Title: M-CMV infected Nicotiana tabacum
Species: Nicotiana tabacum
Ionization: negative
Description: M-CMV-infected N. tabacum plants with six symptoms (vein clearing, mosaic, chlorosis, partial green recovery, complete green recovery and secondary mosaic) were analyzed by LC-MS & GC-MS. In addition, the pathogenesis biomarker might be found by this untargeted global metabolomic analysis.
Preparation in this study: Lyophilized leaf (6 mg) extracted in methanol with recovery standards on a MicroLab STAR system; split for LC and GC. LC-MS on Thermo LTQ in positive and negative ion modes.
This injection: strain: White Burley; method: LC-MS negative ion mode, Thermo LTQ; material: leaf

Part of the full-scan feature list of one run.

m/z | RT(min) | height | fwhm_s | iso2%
108.0 | 0.65 | 2.4e4 | 3 | -
236.0 | 0.65 | 1.8e4 | 2 | -
337.9 | 0.65 | 1.5e4 | 2 | -
362.0 | 0.65 | 1.2e4 | 3 | -
336.8 | 0.65 | 1.0e4 | 2 | -
669.7 | 0.65 | 9.4e3 | 2 | -
741.7 | 0.65 | 7.6e3 | 2 | -
502.8 | 0.65 | 7.2e3 | 3 | -
501.8 | 0.65 | 6.9e3 | 2 | -
162.9 | 0.65 | 5.6e5 | 2 | 11
161.9 | 0.65 | 1.8e5 | 2 | -
263.8 | 0.65 | 1.0e5 | 2 | 19
262.9 | 0.65 | 6.9e4 | 2 | -
364.8 | 0.65 | 5.1e4 | 2 | -
465.8 | 0.65 | 4.5e4 | 2 | -
261.9 | 0.65 | 4.0e4 | 2 | -
363.7 | 0.65 | 3.5e4 | 2 | -
566.7 | 0.65 | 2.7e4 | 2 | -
464.6 | 0.65 | 2.5e4 | 2 | -
362.9 | 0.65 | 2.0e4 | 4 | -
667.7 | 0.65 | 1.9e4 | 2 | -
768.8 | 0.65 | 1.8e4 | 2 | -
467.8 | 0.65 | 1.5e4 | 2 | -
548.8 | 0.65 | 1.3e4 | 2 | -
869.6 | 0.65 | 1.2e4 | 2 | -
666.6 | 0.65 | 1.1e4 | 3 | -
770.8 | 0.65 | 1.1e4 | 3 | -
568.7 | 0.65 | 8.8e3 | 2 | -
130.1 | 0.65 | 8.5e3 | 2 | -
603.9 | 0.65 | 8.1e3 | 2 | -
850.7 | 0.65 | 7.9e3 | 2 | -
871.6 | 0.65 | 7.9e3 | 2 | -
970.3 | 0.65 | 7.9e3 | 2 | -
704.8 | 0.65 | 7.0e3 | 2 | -
320.0 | 0.65 | 6.6e3 | 3 | -
550.9 | 0.65 | 6.5e3 | 6 | -
703.8 | 0.65 | 6.4e3 | 4 | -
534.9 | 0.65 | 6.4e3 | 3 | -
972.3 | 0.65 | 6.1e3 | 2 | -
123.9 | 0.66 | 7.8e5 | 4 | -
